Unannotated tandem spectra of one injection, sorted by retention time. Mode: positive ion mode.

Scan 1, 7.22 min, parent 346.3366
m/z (Th)|Height
62.928|381
64.927|163
67.054|359
69.069|417
70.065|224
71.049|204
71.085|497
73.028|205
77.038|210
79.053|196
81.069|390
83.085|288
85.100|189
87.043|168
89.059|999
91.054|249
93.069|189
95.085|382
97.100|160
109.100|230
133.086|234
283.262|310

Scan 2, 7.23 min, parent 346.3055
m/z (Th)|Height
62.922|418
64.920|184
67.047|320
69.063|330
70.058|213
71.042|222
71.078|340
73.021|187
77.031|303
79.046|223
81.062|325
83.077|258
87.035|200
89.051|999
91.045|214
93.060|210
95.076|361
97.091|170
109.090|215
123.068|178
133.073|243
283.235|256

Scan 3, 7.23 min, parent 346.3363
m/z (Th)|Height
62.928|421
64.926|230
67.054|416
69.069|313
70.065|216
71.049|204
71.085|385
73.028|176
77.038|232
79.053|165
81.069|377
83.085|263
85.101|208
87.043|220
89.059|999
91.054|200
95.085|327
107.084|151
109.100|278
133.085|191
283.263|212
309.277|184

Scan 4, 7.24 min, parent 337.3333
m/z (Th)|Height
62.928|466
64.926|173
67.054|344
69.069|433
70.065|230
71.048|290
71.085|573
73.028|250
77.038|202
79.054|208
81.069|347
83.085|327
85.100|250
87.043|286
89.059|999
91.053|229
95.085|409
97.100|201
109.100|330
133.085|180
283.262|323
309.277|193

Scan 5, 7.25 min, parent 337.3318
m/z (Th)|Height
62.929|392
64.927|213
67.054|395
69.069|399
70.066|177
71.049|234
71.085|465
73.028|196
77.038|208
79.054|180
81.069|383
83.085|280
85.100|229
87.043|222
89.059|999
91.054|204
95.085|367
97.100|181
109.100|210
133.085|213
283.262|278
309.277|186

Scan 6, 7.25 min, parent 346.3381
m/z (Th)|Height
62.929|406
64.927|217
67.054|400
69.069|467
70.065|231
71.049|180
71.085|428
73.027|164
77.038|212
81.069|416
83.085|241
85.100|219
87.044|247
89.059|999
91.054|209
93.069|192
95.085|280
109.100|289
123.079|171
133.086|250
283.262|254
309.278|170

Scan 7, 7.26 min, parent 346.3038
m/z (Th)|Height
60.039|190
62.922|473
64.920|193
67.047|336
69.062|403
70.058|330
71.078|460
73.020|211
77.030|199
79.045|183
81.061|353
83.077|300
85.093|187
87.035|199
89.050|999
91.045|227
93.059|182
95.076|410
109.089|253
133.072|217
283.234|239
309.247|224

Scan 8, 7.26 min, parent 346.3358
m/z (Th)|Height
62.929|450
64.926|182
67.053|319
69.069|275
70.064|210
71.049|173
71.085|486
73.028|237
77.038|208
79.054|209
81.069|342
83.085|260
85.101|229
87.044|211
89.059|999
91.053|230
93.069|232
95.085|314
109.100|236
133.084|195
283.263|251
309.277|191

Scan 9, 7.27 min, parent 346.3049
m/z (Th)|Height
60.039|185
62.922|439
67.047|289
69.063|325
70.058|222
71.041|202
71.078|468
73.021|204
77.030|228
79.045|160
81.061|339
83.077|238
85.092|215
87.035|225
89.050|999
91.044|221
93.059|158
95.076|355
109.089|212
133.074|200
283.234|274
309.247|218

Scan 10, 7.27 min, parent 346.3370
m/z (Th)|Height
62.928|349
64.926|210
67.054|320
69.069|360
70.064|191
71.049|193
71.085|393
77.038|176
79.054|168
81.069|362
83.085|270
85.100|205
87.043|204
89.059|999
91.053|193
93.069|172
95.085|263
97.100|163
109.101|205
133.086|208
283.262|174
309.277|181

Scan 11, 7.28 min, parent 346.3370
m/z (Th)|Height
62.929|439
64.927|202
67.054|353
69.069|364
70.065|185
71.049|165
71.085|394
73.028|173
77.038|192
79.054|178
81.069|362
83.085|259
85.101|191
87.044|230
89.059|999
91.053|219
93.069|214
95.085|234
109.100|210
133.086|176
283.263|226
309.277|209

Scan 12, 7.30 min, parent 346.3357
m/z (Th)|Height
62.929|661
64.927|250
67.054|439
69.069|431
70.065|307
71.049|341
71.085|498
73.028|303
77.037|246
79.053|201
81.069|440
83.085|346
85.101|238
87.043|209
89.059|999
91.053|309
93.069|229
95.085|431
109.101|294
133.085|310
283.262|264
309.278|237

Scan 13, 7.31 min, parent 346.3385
m/z (Th)|Height
62.928|507
64.927|216
67.054|383
69.069|425
70.065|240
71.048|217
71.085|445
73.028|185
77.038|262
79.054|234
81.069|384
83.085|262
87.044|210
89.059|999
91.054|207
93.069|175
95.084|366
107.084|180
109.101|247
133.086|190
283.262|245
309.276|195

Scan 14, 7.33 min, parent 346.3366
m/z (Th)|Height
62.928|464
64.927|183
67.053|422
69.069|344
70.065|199
71.049|243
71.085|460
73.028|233
77.038|210
79.053|210
81.069|371
83.085|267
87.043|187
89.059|999
91.054|249
93.069|196
95.085|329
97.100|201
109.100|236
133.086|230
283.262|172
309.277|174

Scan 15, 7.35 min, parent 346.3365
m/z (Th)|Height
60.080|183
62.929|477
64.927|186
67.054|348
69.069|338
70.065|309
71.049|214
71.085|478
73.028|188
77.038|262
79.053|192
81.069|374
83.085|266
85.101|189
87.044|216
89.059|999
91.054|284
93.069|209
95.085|433
109.101|234
283.262|196
309.278|193

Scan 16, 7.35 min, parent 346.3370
m/z (Th)|Height
62.929|522
64.927|176
67.054|400
69.069|374
70.065|245
71.049|247
71.085|542
73.028|241
77.038|230
79.054|211
81.069|380
83.085|278
85.100|203
87.044|263
89.059|999
91.053|267
93.069|208
95.085|326
109.100|239
133.086|218
283.262|217
309.278|168

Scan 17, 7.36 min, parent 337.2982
m/z (Th)|Height
60.075|255
62.922|514
64.920|233
67.047|384
69.062|420
70.058|248
71.042|210
71.078|570
73.021|189
77.030|211
79.046|216
81.061|409
83.077|341
85.092|247
87.036|241
89.051|999
91.044|204
93.060|201
95.075|383
109.090|238
133.073|199
283.234|210

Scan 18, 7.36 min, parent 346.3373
m/z (Th)|Height
60.080|326
62.928|477
64.926|190
67.054|346
69.069|407
70.065|243
71.049|195
71.085|420
73.028|236
77.038|295
79.054|173
81.069|353
83.085|280
85.100|212
87.044|166
89.059|999
91.054|239
93.069|174
95.084|380
109.099|200
283.262|229
309.277|178

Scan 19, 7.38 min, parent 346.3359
m/z (Th)|Height
60.044|180
60.080|300
62.929|449
67.054|399
69.069|378
70.064|221
71.048|205
71.085|585
73.028|253
77.038|207
79.054|253
81.069|365
83.085|243
85.101|175
87.043|222
89.059|999
91.054|223
93.068|167
95.085|410
109.100|236
133.086|206
309.277|174

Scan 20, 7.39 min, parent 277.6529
m/z (Th)|Height
60.080|235
62.929|408
64.926|198
67.054|346
69.070|402
70.065|254
71.049|190
71.085|490
73.028|235
77.038|236
79.054|194
81.069|407
83.085|304
85.100|209
87.043|241
89.059|999
91.054|229
93.070|167
95.085|353
97.100|166
109.100|247
133.085|175

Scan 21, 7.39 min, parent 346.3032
m/z (Th)|Height
60.074|314
62.922|495
64.920|244
67.047|377
69.063|290
70.058|242
71.042|241
71.078|458
73.021|229
77.031|247
79.046|166
81.062|430
83.077|277
85.092|264
87.035|224
89.051|999
91.044|186
93.060|177
95.076|373
109.090|274
133.073|206
283.234|182

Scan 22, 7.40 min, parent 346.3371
m/z (Th)|Height
60.081|229
62.929|464
64.926|221
67.054|412
69.069|328
70.065|214
71.048|183
71.085|369
73.028|181
77.038|211
79.054|227
81.069|349
83.085|227
85.101|171
87.043|231
89.059|999
91.054|194
95.085|363
107.084|171
109.100|238
133.085|185
283.262|159

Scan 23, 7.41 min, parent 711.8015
m/z (Th)|Height
60.080|202
62.928|466
64.926|194
67.054|343
69.069|326
70.065|248
71.085|464
73.028|259
77.038|221
79.053|186
81.069|372
83.084|246
85.101|205
87.044|272
89.059|999
91.054|189
93.069|195
95.084|290
97.101|170
109.100|182
133.086|218
283.261|194

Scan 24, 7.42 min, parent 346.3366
m/z (Th)|Height
60.080|198
62.928|429
64.927|155
67.054|400
69.069|350
70.065|223
71.048|185
71.085|428
73.028|240
77.038|251
79.054|236
81.069|258
83.085|228
85.101|181
87.043|219
89.059|999
91.054|197
93.069|148
95.085|304
109.100|184
133.086|163
283.263|191

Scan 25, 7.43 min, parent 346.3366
m/z (Th)|Height
60.080|201
62.928|468
64.926|196
67.054|332
69.069|438
70.065|274
71.049|249
71.085|412
73.028|257
77.038|235
79.053|171
81.069|384
83.085|256
85.101|200
87.044|189
89.059|999
91.054|220
93.068|245
95.085|343
109.100|242
133.086|211
283.262|192

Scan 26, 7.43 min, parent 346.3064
m/z (Th)|Height
60.074|196
62.923|579
64.921|223
67.047|431
69.063|335
70.058|262
71.042|286
71.078|463
73.021|278
77.031|237
79.046|151
81.061|344
83.077|260
85.092|192
87.035|190
89.051|999
91.045|174
93.060|174
95.076|308
109.090|290
133.073|243
283.235|208

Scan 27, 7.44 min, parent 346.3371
m/z (Th)|Height
62.928|394
67.054|461
69.069|402
70.065|234
71.049|198
71.085|394
73.028|275
77.038|197
79.054|183
81.069|412
83.085|268
85.101|200
87.044|224
88.075|186
89.059|999
91.054|220
93.069|208
95.085|364
105.069|174
109.100|200
133.086|180
283.261|190

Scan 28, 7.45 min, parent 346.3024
m/z (Th)|Height
62.922|476
64.920|187
67.047|329
69.063|394
70.058|253
71.042|244
71.078|531
73.021|285
79.046|161
81.061|358
83.077|296
85.092|220
87.035|301
89.050|999
91.045|221
93.060|172
95.075|472
97.090|173
107.074|167
109.089|260
133.074|205
283.235|178

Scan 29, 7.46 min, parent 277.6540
m/z (Th)|Height
60.081|188
62.928|549
64.927|226
65.038|159
67.054|396
69.070|410
70.065|263
71.048|192
71.085|501
73.028|237
77.038|258
79.053|286
81.069|355
83.085|309
85.100|193
87.044|206
89.059|999
91.054|215
95.085|369
97.100|154
109.100|218
133.085|245

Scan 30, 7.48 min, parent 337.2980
m/z (Th)|Height
62.922|569
64.920|212
67.047|390
69.063|334
70.058|225
71.041|208
71.078|472
73.021|245
77.030|168
79.046|268
81.061|405
83.076|354
85.092|197
87.035|252
89.050|999
91.044|267
93.060|159
95.076|407
107.073|168
109.089|221
133.072|231
283.236|214

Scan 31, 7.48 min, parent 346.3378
m/z (Th)|Height
60.080|191
62.928|588
64.927|196
67.054|330
69.069|369
70.065|223
71.049|237
71.085|494
73.028|212
77.037|217
79.054|231
81.069|348
83.085|257
85.101|237
87.043|239
89.059|999
91.053|202
93.068|160
95.085|352
109.100|203
133.085|241
283.262|259

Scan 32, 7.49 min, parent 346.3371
m/z (Th)|Height
60.045|158
62.928|455
64.926|204
67.054|400
69.070|346
70.064|221
71.048|171
71.085|499
73.028|248
77.038|250
79.053|164
81.069|353
83.085|256
85.101|177
87.044|248
89.059|999
91.054|268
93.069|183
95.084|364
109.100|218
133.087|258
283.261|183

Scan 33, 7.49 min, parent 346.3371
m/z (Th)|Height
62.928|511
64.926|198
67.053|336
69.069|360
70.065|254
71.049|236
71.085|526
73.028|268
77.038|243
79.054|193
81.069|331
83.085|311
85.101|214
87.044|273
89.059|999
91.054|197
93.069|162
95.085|388
97.100|150
109.100|223
133.085|209
283.261|198

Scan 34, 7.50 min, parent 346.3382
m/z (Th)|Height
60.080|186
62.929|487
64.926|214
67.054|333
69.069|343
70.065|250
71.049|185
71.085|373
73.028|237
77.038|241
79.053|188
81.069|426
83.085|254
85.101|234
87.044|284
89.059|999
91.053|224
93.069|223
95.085|420
109.100|208
133.085|238
283.262|212

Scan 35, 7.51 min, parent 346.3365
m/z (Th)|Height
62.928|584
64.926|217
67.053|374
69.070|375
70.065|263
71.049|266
71.086|476
73.028|331
77.038|247
79.053|235
81.069|350
83.085|281
85.100|200
87.044|238
89.059|999
91.053|181
93.069|196
95.085|352
97.100|193
109.100|242
133.086|240
283.262|216

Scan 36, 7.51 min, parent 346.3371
m/z (Th)|Height
62.928|553
64.926|224
67.054|405
69.069|388
70.066|235
71.049|182
71.085|547
73.028|291
77.038|201
79.053|235
81.069|448
83.085|297
85.100|201
87.043|215
89.059|999
91.054|269
93.069|224
95.085|370
109.100|232
121.100|184
133.085|264
283.261|280

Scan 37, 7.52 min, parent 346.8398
m/z (Th)|Height
62.928|474
64.927|182
67.054|408
69.069|386
70.065|243
71.048|219
71.085|394
73.028|240
77.038|221
79.054|169
81.069|359
83.085|262
85.100|215
87.044|305
89.059|999
91.053|249
93.069|190
95.085|415
107.085|166
109.100|268
133.086|234
283.262|184

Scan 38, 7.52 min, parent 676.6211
m/z (Th)|Height
62.928|437
64.927|209
67.054|347
69.069|398
70.065|240
71.049|217
71.085|586
73.028|265
77.038|246
79.054|274
81.069|385
83.085|245
85.101|176
87.044|234
89.059|999
91.053|231
93.068|177
95.084|386
97.100|162
109.100|241
133.085|272
283.263|242

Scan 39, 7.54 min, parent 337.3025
m/z (Th)|Height
62.923|487
64.921|259
67.047|305
69.063|389
70.059|250
71.043|237
71.078|395
73.021|253
77.031|218
79.046|171
81.062|355
83.077|234
85.092|203
87.035|209
89.051|999
91.045|203
93.060|149
95.076|371
107.075|150
109.090|193
133.074|243
283.237|216

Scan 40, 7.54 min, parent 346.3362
m/z (Th)|Height
60.044|179
60.081|170
62.928|560
64.927|224
67.054|435
69.069|360
70.065|339
71.048|214
71.085|465
73.028|282
77.038|243
79.053|205
81.069|453
83.085|266
85.101|250
87.043|212
89.059|999
91.054|241
95.085|408
109.101|213
133.086|194
283.262|212

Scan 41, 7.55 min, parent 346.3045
m/z (Th)|Height
62.923|608
64.920|280
67.047|472
69.063|398
70.058|270
71.042|283
71.078|492
73.020|206
77.031|294
79.046|298
81.062|519
83.077|310
85.093|259
87.035|254
89.051|999
91.045|270
93.060|167
95.076|412
97.091|188
109.090|224
133.073|269
283.235|214

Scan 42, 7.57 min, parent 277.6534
m/z (Th)|Height
62.928|451
64.927|182
67.054|294
69.069|354
70.065|236
71.049|149
71.085|454
73.028|210
77.038|209
79.054|142
81.069|283
83.085|300
85.101|249
87.043|209
89.059|999
91.053|205
93.069|135
95.084|324
97.100|150
107.085|144
109.101|137
133.086|197

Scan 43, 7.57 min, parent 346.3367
m/z (Th)|Height
62.928|500
64.926|190
67.054|386
69.069|369
70.065|304
71.049|225
71.085|520
73.028|234
77.038|330
79.054|203
81.069|387
83.085|261
85.101|219
87.043|248
89.059|999
91.054|219
93.069|177
95.085|387
97.100|164
109.100|267
133.085|278
283.261|251

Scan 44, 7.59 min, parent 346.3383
m/z (Th)|Height
62.928|538
64.927|248
67.053|424
69.069|410
70.065|213
71.048|215
71.085|495
73.028|323
77.038|282
79.054|182
81.069|422
83.085|253
85.100|237
87.044|186
89.059|999
91.054|270
93.068|153
95.085|357
109.100|218
121.100|147
133.086|199
283.262|233

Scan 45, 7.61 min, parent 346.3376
m/z (Th)|Height
62.928|542
64.927|219
67.054|356
69.069|338
70.065|282
71.049|211
71.085|431
73.027|254
77.038|259
79.054|224
81.069|306
83.085|231
85.100|189
87.043|205
89.059|999
91.053|162
95.085|310
97.101|140
107.084|163
109.100|219
133.086|236
283.262|184

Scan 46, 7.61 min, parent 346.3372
m/z (Th)|Height
60.044|176
62.929|668
64.927|234
67.054|383
69.069|416
70.064|239
71.048|237
71.085|463
73.028|278
77.038|296
81.069|385
83.084|264
85.100|232
87.044|264
89.059|999
91.054|201
95.085|343
97.100|194
107.085|185
109.100|213
133.087|225
283.262|225

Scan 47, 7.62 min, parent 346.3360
m/z (Th)|Height
60.044|186
62.928|431
64.927|226
67.053|361
69.069|384
70.065|231
71.048|209
71.085|555
73.028|210
77.038|279
79.053|193
81.069|289
83.085|168
85.101|232
87.043|256
89.059|999
91.053|181
95.085|363
109.100|200
121.100|157
133.087|174
283.262|225

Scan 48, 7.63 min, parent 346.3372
m/z (Th)|Height
62.929|519
64.926|175
67.053|393
69.069|341
70.065|232
71.048|209
71.085|451
73.028|217
77.038|257
79.053|191
81.069|388
83.085|232
85.100|201
87.043|205
89.059|999
91.053|207
93.069|185
95.085|327
107.084|168
109.100|231
133.086|230
283.262|212

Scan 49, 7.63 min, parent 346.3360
m/z (Th)|Height
62.928|506
64.926|263
67.054|357
69.069|369
70.064|249
71.049|219
71.085|472
73.028|208
77.038|291
79.053|206
81.069|406
83.085|198
85.100|215
87.043|316
89.059|999
91.054|180
93.069|165
95.085|369
107.084|185
109.100|264
133.086|214
283.262|200

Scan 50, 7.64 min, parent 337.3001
m/z (Th)|Height
62.922|540
64.920|239
67.047|367
69.063|373
70.058|207
71.041|199
71.078|451
73.021|220
77.031|246
79.046|191
81.061|272
83.077|267
85.092|223
87.035|317
89.050|999
91.045|264
93.060|210
95.076|384
107.074|183
109.090|310
133.073|244
283.234|264

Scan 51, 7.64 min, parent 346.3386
m/z (Th)|Height
62.928|480
64.926|222
67.053|310
69.069|310
70.065|275
71.048|273
71.085|376
73.027|201
77.038|232
79.054|200
81.069|362
83.085|200
85.100|213
87.043|206
89.059|999
91.054|170
93.069|157
95.085|357
97.100|159
109.100|248
133.086|213
283.262|235

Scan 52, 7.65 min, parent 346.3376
m/z (Th)|Height
62.928|622
64.927|207
67.054|361
69.069|328
70.065|194
71.049|231
71.085|422
73.028|205
77.038|231
79.053|243
81.069|387
83.085|248
85.100|257
87.043|285
89.059|999
91.053|218
95.084|345
97.101|191
107.085|163
109.100|201
133.086|208
283.262|260

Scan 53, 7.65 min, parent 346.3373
m/z (Th)|Height
62.928|513
64.927|242
67.054|445
69.069|368
70.065|290
71.049|216
71.085|390
73.028|213
77.038|194
79.053|214
81.069|373
83.084|309
85.101|245
87.043|304
89.059|999
91.053|211
93.069|192
95.085|362
97.100|208
107.084|176
109.100|264
133.085|264

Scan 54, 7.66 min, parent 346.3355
m/z (Th)|Height
60.044|164
62.928|482
64.927|199
67.054|395
69.069|318
70.065|207
71.049|202
71.085|422
73.028|175
77.038|206
79.053|203
81.069|358
83.085|242
85.101|198
87.043|266
89.059|999
91.054|216
93.069|169
95.084|361
97.101|184
133.086|283
283.263|279

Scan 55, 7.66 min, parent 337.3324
m/z (Th)|Height
62.929|432
64.927|220
67.053|318
69.069|408
70.065|208
71.049|208
71.085|378
73.027|164
77.038|193
79.054|185
81.069|401
83.085|173
85.100|254
87.044|203
89.059|999
91.054|217
93.069|153
95.084|356
97.101|178
109.100|247
133.086|217
283.261|214

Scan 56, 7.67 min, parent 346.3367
m/z (Th)|Height
62.928|499
64.927|203
67.054|407
69.069|408
70.065|208
71.048|267
71.085|378
73.028|174
77.038|248
79.053|199
81.069|324
83.085|203
85.100|245
87.043|194
89.059|999
91.053|275
93.069|175
95.085|373
97.100|209
109.100|256
133.085|220
283.262|195

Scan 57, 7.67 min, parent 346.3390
m/z (Th)|Height
60.044|197
62.928|451
64.926|180
67.054|383
69.069|291
70.065|210
71.049|281
71.085|490
73.028|171
77.038|244
79.054|220
81.069|380
83.085|223
85.100|210
87.043|283
89.059|999
91.054|212
95.084|292
109.100|225
133.085|257
197.080|163
283.261|228

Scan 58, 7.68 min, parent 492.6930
m/z (Th)|Height
62.923|525
64.920|192
67.047|408
69.062|390
70.058|198
71.042|324
71.078|467
73.021|255
77.031|243
79.046|206
81.062|386
83.077|251
85.092|204
87.035|216
89.051|999
93.060|181
95.076|382
97.091|197
109.090|189
133.072|192
197.060|196
283.235|217

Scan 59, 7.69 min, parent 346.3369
m/z (Th)|Height
62.928|526
64.926|201
67.054|390
69.069|373
70.065|191
71.049|270
71.085|457
73.028|229
77.038|256
81.069|376
83.085|247
85.100|217
87.043|205
88.075|191
89.059|999
91.053|234
95.084|351
97.100|189
109.100|245
133.087|204
197.080|259
283.263|200

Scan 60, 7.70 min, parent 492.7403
m/z (Th)|Height
62.928|494
64.927|191
67.054|303
69.070|450
70.065|176
71.048|343
71.085|416
73.028|207
77.038|275
79.054|202
81.069|382
83.085|230
85.100|182
87.044|229
89.059|999
91.054|219
93.069|195
95.085|398
109.101|238
133.086|206
197.080|275
283.261|229

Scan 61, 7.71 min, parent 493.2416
m/z (Th)|Height
62.928|402
64.927|260
67.054|398
69.069|366
70.065|232
71.049|342
71.085|483
73.028|204
77.038|228
79.054|192
81.069|404
83.085|294
85.100|184
87.043|247
89.059|999
91.053|198
93.068|158
95.085|332
109.100|285
133.086|216
197.079|284
283.262|286

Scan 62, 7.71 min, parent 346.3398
m/z (Th)|Height
62.929|491
64.927|198
67.053|377
69.069|361
70.065|259
71.049|308
71.085|418
73.028|196
77.038|248
81.069|373
83.085|231
85.101|255
87.043|195
89.059|999
91.054|284
93.069|224
95.085|397
97.100|213
107.085|186
109.100|233
133.086|256
197.080|295

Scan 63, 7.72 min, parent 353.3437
m/z (Th)|Height
62.928|488
64.927|244
67.053|380
69.069|395
70.064|266
71.049|437
71.085|417
73.028|234
77.038|204
81.069|419
83.085|257
85.101|230
87.043|272
89.059|999
91.053|315
93.069|195
95.085|368
97.101|198
109.100|305
133.085|273
197.080|190
283.261|260

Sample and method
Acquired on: 6540 Q-TOF LC/MS
Study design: Each run is a single purified toxin, so there are no biological comparison groups.
Preparation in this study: Purified toxin standards analysed by reverse-phase LC-MS/MS on an Agilent 6540 Q-TOF.
Sample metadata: material: azaspiracid AZA-33; run type: standard
Title: MetaboLights MTBLS599 - GNPS Marine toxins spectral database for dereplication purpose
